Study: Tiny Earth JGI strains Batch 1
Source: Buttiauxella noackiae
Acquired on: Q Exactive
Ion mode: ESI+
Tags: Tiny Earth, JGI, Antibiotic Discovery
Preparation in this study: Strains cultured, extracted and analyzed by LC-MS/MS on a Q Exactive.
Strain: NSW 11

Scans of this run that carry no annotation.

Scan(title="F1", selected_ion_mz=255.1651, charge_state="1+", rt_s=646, mz_values=[70.067,71.071,72.083,86.099,110.074,116.073,118.089,120.083,132.105,136.078,215.143,229.159,230.118,231.121,235.148,244.133,251.154], intensity_values=[999,45,185,251,78,347,38,110,36,73,45,164,620,49,69,31,45])

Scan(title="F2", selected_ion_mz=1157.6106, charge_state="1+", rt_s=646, mz_values=[86.099,115.089,120.083,127.089,136.078,155.084,183.153,184.156,211.148,212.107,217.138,226.123,229.159,230.118,233.133,235.148,240.175,245.133,252.139,261.128,263.144,337.229,338.233,365.225,366.228,428.222,440.258,594.335,595.338,609.350,838.460,839.463,852.497,871.486,1100.595,1101.599], intensity_values=[163,87,229,117,263,915,999,109,134,90,476,121,187,746,104,196,214,301,437,107,176,995,188,643,124,103,99,676,215,91,192,91,90,101,226,146])

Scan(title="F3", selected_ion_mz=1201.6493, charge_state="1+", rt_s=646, mz_values=[86.099,120.083,127.089,136.078,155.085,183.153,184.156,211.148,212.107,213.091,217.138,226.123,229.159,230.118,233.133,235.148,240.175,245.133,252.139,261.128,263.144,337.230,338.233,365.225,366.228,440.258,577.308,594.335,595.339,609.350,838.460,839.463,852.497,871.486,1100.596,1101.599], intensity_values=[129,191,114,256,939,994,96,119,73,85,458,77,136,740,84,188,207,277,440,87,175,999,180,630,123,92,74,739,220,108,208,103,78,110,190,130])

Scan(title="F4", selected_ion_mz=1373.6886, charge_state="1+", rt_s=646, mz_values=[115.089,120.084,155.085,167.085,183.153,185.096,211.149,212.108,215.144,217.138,226.124,229.160,230.119,233.134,245.134,252.140,261.129,308.203,337.231,340.169,365.226,409.254,428.223,440.260,453.255,473.286,534.231,594.337,620.354,638.364,852.500,853.503,934.434,1100.600,1101.604,1373.686], intensity_values=[158,316,314,255,535,167,243,352,154,179,526,850,283,195,159,168,204,204,421,440,361,170,151,369,192,151,205,430,150,278,999,435,239,487,333,159])

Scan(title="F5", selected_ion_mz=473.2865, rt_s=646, mz_values=[70.067,71.070,72.083,84.047,86.099,110.074,116.073,120.083,136.078,183.153,215.143,217.138,229.159,230.118,235.148], intensity_values=[999,44,135,34,121,102,81,79,88,62,53,42,98,193,33])

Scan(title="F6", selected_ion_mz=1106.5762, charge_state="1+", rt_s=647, mz_values=[86.099,101.073,110.074,115.089,116.073,120.083,127.089,136.078,155.085,169.137,183.153,184.156,211.148,212.107,217.138,226.123,229.159,230.118,233.133,235.149,240.175,245.133,252.139,261.128,263.144,337.230,338.233,365.225,366.228,428.222,440.259,594.335,595.338,838.460,1100.595,1101.598], intensity_values=[216,99,83,98,89,296,93,273,783,87,968,102,162,131,478,149,332,752,238,167,179,317,408,211,191,999,189,639,127,107,122,542,171,144,243,154])

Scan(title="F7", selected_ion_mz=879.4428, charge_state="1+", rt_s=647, mz_values=[70.067,71.071,72.083,84.047,86.099,101.073,110.074,115.089,116.073,120.083,127.089,136.079,155.085,169.137,183.153,211.148,215.143,217.138,226.123,227.107,229.159,230.118,233.133,235.149,240.175,244.098,244.134,245.133,252.139,261.128,263.144,337.230,338.233,365.225,376.193,594.334], intensity_values=[999,46,73,35,125,41,42,47,43,150,48,111,218,51,226,52,58,146,52,49,127,119,85,36,31,34,48,93,71,78,47,173,31,122,34,70])

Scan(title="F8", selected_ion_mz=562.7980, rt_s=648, mz_values=[70.067,71.071,72.083,86.099,116.073,120.083,136.079,155.085,183.153,215.143,217.138,226.123,229.159,230.118,245.133,473.284], intensity_values=[999,45,129,106,61,101,98,66,78,57,55,32,101,135,36,43])

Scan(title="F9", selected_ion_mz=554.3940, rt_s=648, mz_values=[70.067,71.071,72.083,84.047,86.099,120.083,136.079,183.153,215.143,217.138,229.159,230.118], intensity_values=[999,44,114,40,65,74,84,46,38,43,61,117])

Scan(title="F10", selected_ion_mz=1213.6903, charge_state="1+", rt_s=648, mz_values=[86.099,115.089,120.083,127.089,136.079,155.085,156.088,169.137,183.153,184.156,211.148,212.107,213.091,217.138,218.142,226.123,229.159,230.118,233.133,235.149,240.175,245.133,252.139,261.129,263.144,337.230,338.233,365.225,366.229,440.259,594.336,595.339,838.461,852.497,1100.596,1101.599], intensity_values=[141,83,226,144,295,994,74,71,999,108,116,91,89,444,62,100,192,632,93,176,202,247,383,84,139,730,134,415,84,66,379,125,102,88,85,64])

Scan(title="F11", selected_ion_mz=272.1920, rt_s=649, mz_values=[70.067,71.070,72.083,86.099,110.074,116.073,118.089,120.083,132.105,136.078,171.153,195.142,215.143,217.138,229.159,230.118,231.121,235.148,244.134,251.155], intensity_values=[999,45,180,235,76,298,31,133,43,82,33,33,43,32,227,461,41,66,39,65])

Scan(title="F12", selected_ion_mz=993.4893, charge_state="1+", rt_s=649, mz_values=[70.067,71.070,72.083,84.047,86.099,101.073,110.074,115.089,116.073,120.083,127.089,136.078,155.085,183.153,184.156,211.148,212.107,217.138,226.123,227.107,229.159,230.118,233.133,235.148,240.175,244.134,245.133,252.139,261.128,263.144,337.229,338.233,365.225,428.222,594.335,595.338], intensity_values=[999,47,60,42,106,47,48,52,44,152,49,146,313,358,40,71,40,206,69,49,125,215,104,62,59,42,126,139,95,67,302,55,184,44,122,40])

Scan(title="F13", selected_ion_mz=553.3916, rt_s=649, mz_values=[70.067,71.070,72.083,86.099,116.073,120.083,136.078,155.085,183.153,213.091,215.143,217.138,226.123,229.159,230.118,235.148,245.133,337.229,473.284], intensity_values=[999,44,125,100,60,103,111,71,90,35,65,65,34,116,211,34,45,30,33])

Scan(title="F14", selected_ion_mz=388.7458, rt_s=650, mz_values=[70.067,71.071,72.083,86.099,110.074,116.073,120.083,136.078,183.153,215.143,217.138,229.159,230.118,235.148,244.134], intensity_values=[999,44,183,142,62,152,115,103,48,56,44,128,330,53,30])

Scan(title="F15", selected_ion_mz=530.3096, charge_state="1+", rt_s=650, mz_values=[70.067,71.071,72.083,84.047,86.099,110.074,116.073,120.083,136.079,183.153,215.143,217.138,229.159,230.118], intensity_values=[999,44,121,39,71,41,31,77,79,46,36,47,56,119])

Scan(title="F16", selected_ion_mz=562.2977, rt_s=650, mz_values=[70.067,71.070,72.083,84.047,86.099,98.062,116.073,120.083,136.078,155.084,183.153,215.143,217.138,229.159,230.118], intensity_values=[999,44,131,31,93,31,49,92,93,44,64,48,51,85,150])

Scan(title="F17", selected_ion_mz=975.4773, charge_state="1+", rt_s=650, mz_values=[70.067,71.070,72.083,84.047,86.099,101.073,110.074,115.089,116.073,120.083,127.089,136.078,155.084,169.137,183.153,184.156,199.112,211.148,217.138,226.123,227.107,229.159,230.118,233.133,235.148,240.175,244.134,245.133,252.139,261.128,263.144,337.229,338.233,365.225,428.221,594.334], intensity_values=[999,45,67,39,103,42,44,53,40,148,51,131,294,33,319,33,34,58,180,58,54,94,162,82,56,47,34,104,110,68,60,229,42,143,32,82])

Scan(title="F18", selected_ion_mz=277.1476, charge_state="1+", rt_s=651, mz_values=[70.067,71.071,72.083,86.099,109.104,110.074,116.073,120.083,132.105,136.078,171.153,195.142,215.143,217.138,229.159,230.118,231.121,235.148,244.133,251.155], intensity_values=[999,43,234,263,43,64,287,178,48,90,39,37,44,38,184,499,42,74,41,38])

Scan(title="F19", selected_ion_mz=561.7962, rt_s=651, mz_values=[70.067,71.071,72.083,84.047,86.099,98.062,116.073,120.083,136.079,183.153,215.143,217.138,229.159,230.118], intensity_values=[999,45,135,43,89,31,35,85,81,57,46,56,88,127])

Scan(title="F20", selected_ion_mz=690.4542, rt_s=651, mz_values=[70.067,71.071,72.083,84.047,86.099,98.063,101.074,104.055,110.074,115.089,120.084,126.058,136.079,155.085,183.153,195.117,211.149,215.144,217.138,226.123,229.160,230.118,244.134,245.133,279.176,340.168,376.231,428.223,473.285,474.289], intensity_values=[999,44,102,39,97,48,48,34,62,49,179,53,32,30,62,47,30,137,116,91,111,56,49,79,31,32,34,35,178,50])

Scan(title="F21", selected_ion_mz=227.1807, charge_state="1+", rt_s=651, mz_values=[57.072,70.067,71.071,72.083,86.099,98.978,109.104,110.074,116.073,118.089,120.083,132.105,136.078,139.078,149.063,149.135,151.151,171.153,195.142,199.148,215.143], intensity_values=[32,999,45,237,407,53,70,59,379,51,192,116,68,49,37,45,37,72,143,31,47])

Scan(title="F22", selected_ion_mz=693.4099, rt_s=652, mz_values=[70.067,71.070,72.083,84.047,86.099,98.062,101.073,110.074,115.089,120.083,183.153,215.143,217.138,226.123,229.159,230.118,245.133], intensity_values=[999,46,105,53,97,80,35,68,41,161,49,77,77,54,73,36,42])

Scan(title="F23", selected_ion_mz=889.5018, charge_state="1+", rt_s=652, mz_values=[70.067,71.071,72.083,84.047,86.099,101.073,110.074,115.089,116.073,120.083,126.058,127.089,136.079,155.085,169.137,183.153,199.112,211.148,215.143,217.138,226.123,227.107,229.159,230.118,233.133,235.149,244.134,245.133,252.139,261.128,263.144,337.230,338.233,365.225,428.222,594.335], intensity_values=[999,45,81,40,124,45,51,54,42,156,36,37,99,205,38,244,43,59,40,181,65,87,121,134,71,42,56,115,87,70,59,199,37,139,41,82])

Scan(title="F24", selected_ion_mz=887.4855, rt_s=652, mz_values=[70.067,71.071,72.083,84.047,86.099,98.062,101.073,110.074,115.089,116.073,120.083,126.058,127.089,136.078,155.085,169.137,183.153,199.112,211.148,215.143,217.138,226.123,227.107,229.159,230.118,233.133,235.149,244.134,245.133,252.139,261.128,263.144,337.230,365.225,428.222,594.335], intensity_values=[999,42,83,42,133,33,47,59,49,40,151,34,36,91,186,42,221,40,56,45,160,67,80,120,127,67,39,55,104,79,58,50,183,117,39,61])

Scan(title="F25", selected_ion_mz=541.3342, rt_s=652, mz_values=[70.067,71.071,72.083,84.047,86.099,98.062,116.073,120.083,136.078,183.153,217.138,229.159,230.118], intensity_values=[999,45,138,40,78,35,37,103,76,40,49,58,95])

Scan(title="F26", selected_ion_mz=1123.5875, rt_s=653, mz_values=[86.099,110.074,115.089,120.083,127.089,136.079,155.085,183.153,184.156,211.148,212.107,217.138,226.123,229.159,230.118,233.133,235.149,240.175,245.133,252.139,261.128,263.144,337.230,338.233,365.225,366.229,428.222,440.259,473.284,594.336,595.339,838.461,852.498,871.487,1100.597,1101.600], intensity_values=[210,105,112,291,106,271,879,999,110,156,121,511,175,290,696,148,175,190,329,420,142,173,940,181,585,118,140,121,97,588,183,165,117,95,217,141])

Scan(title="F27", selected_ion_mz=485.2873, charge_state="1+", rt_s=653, mz_values=[70.067,71.071,72.083,84.047,86.099,98.062,110.074,116.073,120.083,136.078,183.153,215.143,217.138,229.159,230.118,235.148], intensity_values=[999,44,157,36,112,39,71,71,134,77,62,46,66,110,178,30])

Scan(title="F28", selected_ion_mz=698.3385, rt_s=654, mz_values=[70.067,71.071,72.083,84.047,86.099,98.062,110.074,120.083,215.143,217.137,229.158], intensity_values=[999,44,109,49,81,76,49,133,34,48,39])

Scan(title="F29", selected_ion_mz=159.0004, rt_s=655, mz_values=[57.072,69.072,70.067,71.071,72.083,81.072,86.099,87.102,93.039,93.072,95.088,98.978,101.011,107.088,109.104,116.073,116.989,118.089,120.083,125.099,132.105,132.961,135.120,136.078,137.099,139.078,141.073,149.026,149.063,149.136,151.151,159.000], intensity_values=[51,36,999,42,392,43,721,39,57,31,68,924,54,34,181,470,76,68,344,33,349,50,40,63,30,119,32,52,31,117,96,54])

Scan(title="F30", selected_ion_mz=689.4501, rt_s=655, mz_values=[70.067,71.070,72.083,84.047,86.099,98.062,110.074,120.083,126.058,183.153,215.143,217.138,226.123,229.159,230.118,244.134,245.133], intensity_values=[999,45,117,44,85,95,46,183,32,40,73,102,45,81,41,32,62])

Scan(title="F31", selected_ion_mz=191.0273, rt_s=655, mz_values=[57.072,70.067,71.071,72.083,86.099,87.102,93.039,95.088,98.978,109.104,116.073,116.988,118.089,120.083,121.087,132.105,132.961,136.078,137.099,139.078,141.073,149.026,149.063,149.135,151.151,167.146,171.152,183.135], intensity_values=[67,999,42,403,824,41,59,45,379,116,492,64,118,445,37,447,32,62,39,91,30,34,50,82,66,54,223,46])

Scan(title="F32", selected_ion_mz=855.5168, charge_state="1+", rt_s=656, mz_values=[70.067,71.071,72.083,84.047,86.099,98.062,101.073,110.074,115.089,120.083,126.058,136.078,155.085,169.137,183.153,199.112,211.148,215.143,217.138,226.123,227.107,229.159,230.118,233.133,244.134,245.133,252.139,261.128,263.144,337.229,365.225,594.334], intensity_values=[999,48,71,52,131,39,47,41,66,115,33,57,95,35,127,37,41,119,94,90,72,84,78,35,41,64,35,33,36,83,57,31])

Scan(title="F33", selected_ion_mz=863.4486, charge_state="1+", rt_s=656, mz_values=[70.067,71.071,72.083,84.047,86.099,101.074,110.074,115.089,120.084,126.058,136.079,155.085,169.101,169.137,183.153,199.112,211.149,215.144,217.138,226.123,227.108,229.160,230.118,233.133,244.134,245.134,252.140,261.129,263.145,326.178,337.230,360.199,365.226,383.237,428.223,594.337], intensity_values=[999,43,95,44,121,48,50,53,173,39,69,120,41,39,149,62,49,61,153,83,144,132,99,45,71,114,55,50,58,50,144,54,102,54,55,54])

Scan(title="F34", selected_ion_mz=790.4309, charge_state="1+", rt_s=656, mz_values=[56.051,70.067,71.070,72.083,84.047,86.099,98.062,101.073,110.074,115.089,120.083,136.078,155.085,183.153,195.117,215.143,217.138,226.123,227.107,229.159,230.118,245.133,337.229], intensity_values=[30,999,43,103,68,115,49,60,78,60,123,34,44,69,30,78,50,75,41,65,39,34,33])

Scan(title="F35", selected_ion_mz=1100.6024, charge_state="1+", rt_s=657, mz_values=[86.099,98.063,101.074,110.074,115.089,120.084,126.058,136.079,155.085,183.153,195.117,211.149,212.108,217.138,226.123,229.160,230.118,233.133,235.124,235.149,240.176,244.134,245.134,252.140,261.129,337.230,342.189,365.226,428.223,440.259,473.285,594.337,595.340,838.462,926.516,1100.599], intensity_values=[380,149,167,232,186,624,177,280,810,999,184,204,250,613,364,621,559,171,157,156,174,173,474,395,178,761,209,442,270,200,228,553,169,179,182,295])

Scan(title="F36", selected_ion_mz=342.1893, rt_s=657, mz_values=[70.067,71.071,72.083,86.099,98.062,110.074,116.073,118.089,120.083,132.105,136.078,171.153,183.153,199.148,215.143,217.138,227.107,229.159,230.118,230.162,231.121,235.148,244.134,245.133,263.144,342.187], intensity_values=[999,45,330,255,31,37,235,81,243,40,71,91,31,44,43,48,47,280,355,30,33,55,49,36,34,35])

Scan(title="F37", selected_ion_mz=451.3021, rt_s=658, mz_values=[70.067,71.071,72.083,84.047,84.083,86.099,98.063,116.073,120.083,136.079,217.138,229.159,230.118], intensity_values=[999,44,224,48,47,83,34,41,121,61,47,76,97])

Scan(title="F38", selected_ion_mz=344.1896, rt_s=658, mz_values=[70.067,71.071,72.083,86.099,98.062,110.074,116.073,118.089,120.083,136.078,171.153,199.148,215.143,217.138,227.107,229.159,230.118,235.148,244.134], intensity_values=[999,43,331,232,34,34,155,55,211,61,82,30,35,40,41,210,193,33,37])

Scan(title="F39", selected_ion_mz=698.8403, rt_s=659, mz_values=[70.067,71.070,72.083,84.047,86.099,98.062,110.074,120.083,126.058,183.153,217.138,226.123,229.159,245.133], intensity_values=[999,44,121,46,79,98,49,191,35,35,96,31,55,47])

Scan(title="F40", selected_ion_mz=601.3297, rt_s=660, mz_values=[70.067,71.070,72.083,84.047,86.099,98.062,120.083,136.078,217.137,229.158,230.117], intensity_values=[999,44,164,50,54,43,116,30,48,36,31])
